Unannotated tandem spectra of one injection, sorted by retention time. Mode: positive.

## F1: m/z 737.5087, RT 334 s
#Product m/z	rel. int.
97.063	65
115.960	65
172.956	73
255.108	99
256.135	60
262.006	70
300.018	73
342.211	81
349.266	73
352.937	73
365.094	78
371.171	78
406.940	83
431.022	91
434.265	94
467.020	62
467.284	62
498.072	62
612.985	112
648.992	62
677.224	120
695.520	70
696.127	68
701.756	73
709.930	62
715.456	88
731.758	104
737.502	999

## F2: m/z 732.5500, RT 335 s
#Product m/z	rel. int.
79.021	175
117.072	123
117.102	216
175.131	549
224.927	117
234.177	117
267.001	134
347.163	123
348.138	123
369.232	117
381.033	134
391.825	146
417.025	169
425.006	152
446.143	105
479.152	193
603.617	134
608.845	169
644.009	99
649.351	111
650.022	140
667.043	111
674.128	140
692.894	93
716.604	193
732.552	999

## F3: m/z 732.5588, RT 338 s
#Product m/z	rel. int.
95.018	364
99.079	341
117.091	599
175.127	541
203.088	223
233.170	564
244.094	341
355.240	270
418.259	200
432.238	317
562.771	211
599.426	211
635.000	329
640.642	247
644.010	188
648.022	211
659.979	200
688.979	247
708.002	258
708.927	223
715.512	999
716.530	364
717.062	188
717.537	270
719.540	235
726.440	270
730.125	235

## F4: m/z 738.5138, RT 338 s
#Product m/z	rel. int.
136.932	36
160.089	25
181.047	41
190.964	49
227.173	32
235.818	42
247.162	33
282.846	48
295.064	25
297.039	52
307.125	42
351.211	25
371.007	31
389.250	49
396.279	29
594.985	35
600.417	35
644.997	35
707.383	49
714.971	29
718.043	29
728.607	29
735.447	32
735.568	39
736.564	41
738.507	999

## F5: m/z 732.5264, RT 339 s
#Product m/z	rel. int.
75.044	450
115.079	583
117.089	383
118.917	450
132.971	433
136.961	366
154.098	999
175.138	849
219.154	416
240.133	333
305.189	383
306.229	333
310.877	283
325.827	300
379.189	899
431.244	266
432.105	400
488.910	300
509.002	333
545.373	316
599.929	266
602.583	466
666.995	300
715.510	616
717.511	333

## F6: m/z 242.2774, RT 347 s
#Product m/z	rel. int.
107.082	724
211.048	999

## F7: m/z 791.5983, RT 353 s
#Product m/z	rel. int.
115.074	295
117.090	999
175.133	897
184.071	243
232.919	295
233.173	307
289.951	359
291.226	551
293.231	679
407.314	218
414.269	320
461.357	231
518.961	218
535.050	218
575.018	397
631.316	282
678.459	256
690.942	218
693.907	231
697.515	384
723.990	410
729.933	256
730.954	282
737.023	282
772.892	384
773.373	256
774.532	231
775.016	448

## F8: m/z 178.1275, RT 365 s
#Product m/z	rel. int.
91.053	468
119.048	999
130.964	404
153.939	361
171.985	531

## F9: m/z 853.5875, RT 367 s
#Product m/z	rel. int.
133.959	41
134.070	62
207.895	30
240.137	53
349.168	39
417.260	37
421.242	30
437.152	53
470.885	35
473.787	51
495.219	50
523.306	58
525.998	39
644.010	32
656.017	30
680.165	30
684.087	35
688.912	28
691.449	34
723.239	46
734.021	34
740.965	34
787.983	44
829.507	37
832.395	34
832.969	48
849.615	71
853.592	999

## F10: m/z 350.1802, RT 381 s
#Product m/z	rel. int.
89.055	89
195.122	172
199.176	117
266.151	111
295.286	111
323.892	105
347.896	94
350.179	999

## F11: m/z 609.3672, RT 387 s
#Product m/z	rel. int.
81.929	82
85.028	72
164.927	95
178.127	99
186.027	58
188.925	65
194.076	75
221.173	119
225.043	68
247.062	119
286.849	106
329.128	58
422.983	99
435.218	58
467.329	68
498.261	55
501.969	65
523.261	75
594.633	68
607.169	133
607.365	177
609.362	999

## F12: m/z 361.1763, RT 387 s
#Product m/z	rel. int.
97.065	61
118.085	66
149.021	56
195.122	72
241.093	61
258.854	72
267.269	58
271.932	42
317.241	69
335.282	56
341.245	45
359.218	149
361.178	999

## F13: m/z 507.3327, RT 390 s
#Product m/z	rel. int.
99.078	56
178.111	79
180.890	76
188.100	92
203.005	102
283.049	59
319.039	76
323.254	115
335.205	135
341.298	92
348.204	53
393.977	112
407.249	69
435.237	96
441.122	109
480.062	59
482.109	73
504.291	69
505.048	96
505.339	191
507.335	999

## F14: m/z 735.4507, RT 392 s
#Product m/z	rel. int.
80.948	51
145.088	53
175.110	79
186.912	79
191.130	59
272.166	53
341.196	48
357.192	45
397.224	73
409.168	73
415.232	70
477.305	45
529.469	93
552.793	56
563.500	56
573.375	59
575.355	62
643.057	51
647.413	53
658.270	56
689.439	233
690.448	51
731.513	70
731.721	56
732.445	51
732.495	48
732.593	112
735.448	999

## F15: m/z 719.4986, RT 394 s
#Product m/z	rel. int.
223.993	93
233.092	55
324.768	75
350.917	75
392.181	55
407.031	73
462.810	67
466.987	87
470.242	84
502.977	105
561.381	70
588.670	55
618.181	55
637.093	55
697.602	58
716.436	46
717.534	52
719.496	999

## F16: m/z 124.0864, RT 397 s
#Product m/z	rel. int.
80.048	55
124.088	999

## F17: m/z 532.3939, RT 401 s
#Product m/z	rel. int.
157.107	426
202.117	307
242.284	307
251.045	280
256.262	466
301.141	293
308.235	307
315.182	240
317.207	426
530.374	213
532.398	999

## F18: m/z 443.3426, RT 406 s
#Product m/z	rel. int.
109.102	444
142.948	466
147.115	555
171.114	511
185.168	600
206.949	511
217.070	488
256.947	600
265.052	422
290.971	466
402.957	488
407.182	710
407.813	422
420.004	400
426.291	600
435.299	999
441.166	511

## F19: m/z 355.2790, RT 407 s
#Product m/z	rel. int.
75.023	62
93.036	81
111.119	73
117.073	76
121.071	76
125.121	70
127.094	70
129.075	138
131.082	59
135.084	86
147.084	140
157.103	67
169.139	65
180.907	92
230.142	92
245.232	84
251.131	100
289.264	81
295.285	78
296.233	78
308.899	59
313.294	105
314.297	95
331.302	745
332.312	216
333.289	76
353.286	78
355.282	999

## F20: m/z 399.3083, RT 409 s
#Product m/z	rel. int.
119.084	44
177.110	53
293.240	49
326.272	33
362.793	33
367.000	63
399.310	999

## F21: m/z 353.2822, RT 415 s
#Product m/z	rel. int.
77.004	148
83.082	77
90.059	104
111.115	74
113.082	121
117.073	148
129.072	231
131.086	235
145.059	104
147.084	174
155.123	84
165.171	127
195.123	80
209.187	154
231.217	104
282.279	67
305.171	111
313.293	124
314.306	141
323.840	67
331.303	999
332.308	251
334.244	64
337.282	87
349.261	141
349.303	161
350.315	77
353.285	144

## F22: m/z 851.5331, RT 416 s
#Product m/z	rel. int.
149.138	126
156.990	139
233.182	53
242.110	74
282.967	74
378.265	60
405.132	76
406.390	71
519.025	53
530.993	68
536.323	45
554.118	47
572.143	42
627.239	60
645.396	79
747.516	103
764.484	55
782.642	42
783.273	82
807.989	66
811.981	47
838.552	45
847.582	142
851.540	999

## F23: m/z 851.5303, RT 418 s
#Product m/z	rel. int.
87.042	75
118.138	93
173.138	83
213.055	72
239.146	78
241.088	83
253.192	49
261.174	57
273.228	62
302.169	75
368.220	91
398.101	49
436.018	93
442.222	60
474.932	57
489.839	78
501.074	49
653.033	106
773.049	72
805.534	184
806.536	111
813.008	54
815.178	80
832.539	60
835.567	85
843.357	88
848.563	60
851.529	999

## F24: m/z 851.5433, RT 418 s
#Product m/z	rel. int.
87.041	46
118.975	52
120.080	42
150.024	35
156.947	46
224.883	39
273.149	33
307.253	57
375.175	46
379.005	81
437.945	37
490.177	46
533.005	33
581.297	33
631.403	31
752.402	74
759.519	33
805.472	29
805.524	107
806.543	52
814.849	37
837.502	29
847.532	31
847.590	83
848.563	70
849.470	57
851.534	999

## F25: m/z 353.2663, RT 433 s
#Product m/z	rel. int.
77.004	159
79.021	65
83.082	55
85.046	70
95.014	76
99.063	65
113.079	164
114.083	81
115.056	91
117.069	125
121.052	68
131.087	102
137.135	55
147.081	248
151.091	63
152.984	86
181.130	89
197.172	65
206.202	78
274.882	78
292.144	107
313.288	224
331.303	999
332.304	287
338.344	151
349.296	68
350.312	91
353.262	916

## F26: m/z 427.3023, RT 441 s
#Product m/z	rel. int.
80.949	95
155.102	65
288.916	65
301.141	166
317.245	47
318.321	71
427.300	999

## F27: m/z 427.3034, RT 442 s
#Product m/z	rel. int.
108.093	125
119.079	84
169.031	71
184.886	58
225.108	51
284.809	119
325.045	64
369.271	67
383.252	61
408.308	74
411.148	77
427.302	999

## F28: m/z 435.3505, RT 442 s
#Product m/z	rel. int.
76.037	106
81.073	81
98.984	999
100.988	65
105.037	76
116.993	119
121.977	60
136.074	81
148.880	89
172.996	57
178.122	62
191.181	100
214.980	89
265.082	57
358.799	87

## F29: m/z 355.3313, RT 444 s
#Product m/z	rel. int.
75.026	101
77.003	214
83.076	81
85.042	104
95.019	146
99.062	285
100.067	97
102.036	101
107.054	71
109.046	91
109.101	71
113.074	97
117.073	78
127.094	91
129.074	126
131.088	101
140.096	71
147.078	120
148.093	88
273.225	65
296.276	65
313.290	415
326.101	94
331.265	58
331.304	999
332.303	295
349.314	276
353.188	114

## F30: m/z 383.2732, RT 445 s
#Product m/z	rel. int.
95.083	71
203.125	63
313.298	111
338.352	68
353.175	57
356.079	80
365.159	60
381.328	143
383.274	999

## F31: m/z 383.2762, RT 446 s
#Product m/z	rel. int.
140.962	87
143.009	90
154.100	45
220.075	71
228.990	49
235.874	45
305.768	120
321.168	49
338.004	71
338.179	38
338.336	40
341.327	66
359.318	40
360.345	61
368.341	71
381.189	49
381.217	52
381.330	158
383.273	999

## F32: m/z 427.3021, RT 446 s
#Product m/z	rel. int.
184.892	41
247.118	87
397.806	51
403.860	36
427.302	999

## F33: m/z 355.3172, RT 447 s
#Product m/z	rel. int.
75.024	116
85.101	36
89.042	39
95.016	95
111.062	69
117.069	44
117.103	35
129.072	39
131.090	96
147.082	92
149.104	34
155.124	39
227.129	33
261.219	46
295.288	61
297.280	34
299.799	43
303.268	62
313.173	42
313.292	219
315.285	35
331.302	999
332.305	372
333.300	154
349.318	228
353.251	60
353.286	130
355.319	129

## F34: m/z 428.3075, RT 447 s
#Product m/z	rel. int.
81.066	275
136.103	387
143.979	275
381.309	173
426.261	214
428.307	999

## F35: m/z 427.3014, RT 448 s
#Product m/z	rel. int.
121.102	81
279.164	72
382.312	52
425.215	62
425.278	52
427.301	999

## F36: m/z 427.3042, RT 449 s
#Product m/z	rel. int.
80.946	56
168.110	66
184.884	86
268.227	56
301.009	47
407.163	47
425.314	44
427.301	999

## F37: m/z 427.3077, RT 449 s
#Product m/z	rel. int.
163.110	80
209.115	90
233.113	48
233.177	69
316.234	61
324.320	53
328.126	53
358.758	74
384.738	64
427.302	999

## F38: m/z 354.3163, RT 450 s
#Product m/z	rel. int.
75.024	141
77.004	80
77.027	47
78.002	63
89.045	50
93.035	79
95.083	56
99.063	51
99.116	50
103.037	48
107.054	51
113.060	47
117.073	127
125.059	53
127.092	45
131.091	80
135.087	109
147.087	98
149.099	55
267.246	56
295.302	48
301.266	48
313.289	241
331.303	999
332.306	214
349.313	64
350.322	45
354.317	538

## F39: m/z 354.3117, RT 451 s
#Product m/z	rel. int.
75.026	164
77.006	59
78.002	52
79.022	70
81.071	66
99.062	157
101.041	47
113.078	77
117.073	155
121.071	59
131.088	150
145.105	122
147.083	160
153.101	77
155.126	61
156.128	82
177.159	38
195.121	52
209.154	56
289.253	70
295.229	56
313.282	199
331.137	52
331.302	999
332.303	286
349.312	63
350.304	101
350.402	42

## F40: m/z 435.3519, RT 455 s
#Product m/z	rel. int.
98.983	999
116.996	75
127.110	60
135.074	53
139.109	53
147.122	55
194.988	66
195.176	53
210.989	68
213.012	43
267.173	126
283.252	49
293.137	64
410.282	79
428.811	60
433.303	64

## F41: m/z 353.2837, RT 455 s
#Product m/z	rel. int.
78.001	58
81.071	42
89.042	65
93.037	125
95.017	47
107.054	74
111.060	58
111.111	76
113.079	65
117.072	114
129.074	112
131.087	212
145.101	38
153.093	62
159.121	58
167.113	40
218.057	71
247.245	58
258.068	67
289.260	60
313.282	38
313.309	58
314.294	129
331.302	999
332.295	205
350.409	69
351.274	49
353.283	158

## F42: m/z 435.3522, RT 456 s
#Product m/z	rel. int.
89.058	49
98.982	999
116.995	250
198.011	76
213.009	76
224.203	76
283.093	90
398.275	54
433.195	65
435.358	112

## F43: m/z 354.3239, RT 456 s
#Product m/z	rel. int.
75.025	69
77.005	278
78.007	76
79.021	114
85.045	62
85.100	67
95.018	124
97.012	55
107.037	78
113.044	59
121.064	78
129.068	81
131.068	67
131.092	185
137.057	55
145.110	71
147.088	183
205.160	59
212.202	102
230.147	100
245.233	119
291.794	81
311.182	81
313.289	352
314.290	78
331.307	999
332.307	197
333.296	57

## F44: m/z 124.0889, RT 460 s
#Product m/z	rel. int.
123.091	106
124.042	251
124.088	999

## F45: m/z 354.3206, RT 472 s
#Product m/z	rel. int.
75.025	242
77.006	59
87.025	52
95.013	90
96.090	55
96.994	55
97.096	48
98.103	57
99.061	97
111.117	45
113.077	129
117.073	316
131.089	179
139.079	50
140.094	66
143.088	48
146.101	83
149.101	66
187.151	52
230.134	55
310.307	100
313.292	252
314.294	131
331.301	999
332.306	307
333.314	90
349.319	147
354.321	433

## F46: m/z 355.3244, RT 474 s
#Product m/z	rel. int.
75.024	78
77.004	145
85.098	41
90.034	40
93.035	41
95.016	71
99.063	46
101.073	61
104.055	43
107.054	55
113.029	56
117.068	55
131.088	136
135.086	53
145.102	62
147.083	87
175.113	38
289.136	44
291.241	41
313.296	155
314.294	41
331.302	999
332.303	261
338.338	47
348.335	53
349.313	148
353.279	86
355.326	149

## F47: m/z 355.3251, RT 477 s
#Product m/z	rel. int.
77.002	51
85.044	23
93.032	23
95.016	58
98.048	27
115.054	26
117.073	149
121.069	34
129.074	27
131.085	82
133.084	31
139.148	24
145.106	42
161.097	31
165.091	32
231.199	29
275.238	24
295.282	27
304.287	41
313.289	196
314.290	49
315.292	40
331.185	24
331.302	999
332.308	169
333.303	48
338.327	25
355.326	94

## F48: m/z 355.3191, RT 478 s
#Product m/z	rel. int.
75.026	189
77.006	60
79.021	87
95.012	87
99.061	87
103.056	96
113.027	62
117.072	57
127.096	106
145.101	102
147.088	138
163.148	47
183.135	45
205.891	51
243.851	47
267.798	47
295.210	62
313.292	306
314.292	51
331.300	999
332.303	176
333.310	77
338.352	70
349.311	117
351.322	53
352.747	47
353.281	51
355.314	57

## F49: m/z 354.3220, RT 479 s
#Product m/z	rel. int.
75.026	126
77.002	43
79.020	36
95.014	50
99.058	48
107.051	36
111.063	37
117.074	70
130.074	36
131.081	47
135.082	43
145.113	59
159.118	53
178.140	50
181.196	48
182.130	65
253.288	43
275.241	51
295.281	39
311.288	56
313.288	270
314.292	98
329.292	62
331.303	999
332.306	217
349.314	95
350.312	45
354.318	794

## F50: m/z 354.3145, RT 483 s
#Product m/z	rel. int.
76.025	44
77.002	64
85.101	44
93.029	51
95.015	241
97.106	73
113.133	46
115.062	58
129.068	57
131.065	46
131.088	71
141.107	53
145.104	47
147.083	97
149.099	95
251.268	60
254.292	51
258.107	55
265.055	44
305.816	44
313.293	248
314.304	91
315.290	82
331.299	999
331.365	47
332.315	335
349.299	108
354.317	519

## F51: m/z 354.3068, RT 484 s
#Product m/z	rel. int.
75.024	60
76.025	47
85.100	40
95.015	62
97.101	39
99.059	77
101.042	50
107.052	74
111.064	72
111.117	37
117.069	63
118.076	54
131.092	96
147.081	82
167.105	39
183.158	44
217.188	40
269.241	40
295.279	69
310.319	74
313.295	150
315.292	47
316.795	50
331.303	999
332.303	123
333.304	82
349.319	66
350.312	37

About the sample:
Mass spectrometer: maXis
Study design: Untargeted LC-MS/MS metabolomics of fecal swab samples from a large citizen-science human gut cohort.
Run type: blank
Project: AmericanGut3K dataset
Keywords: Fecal
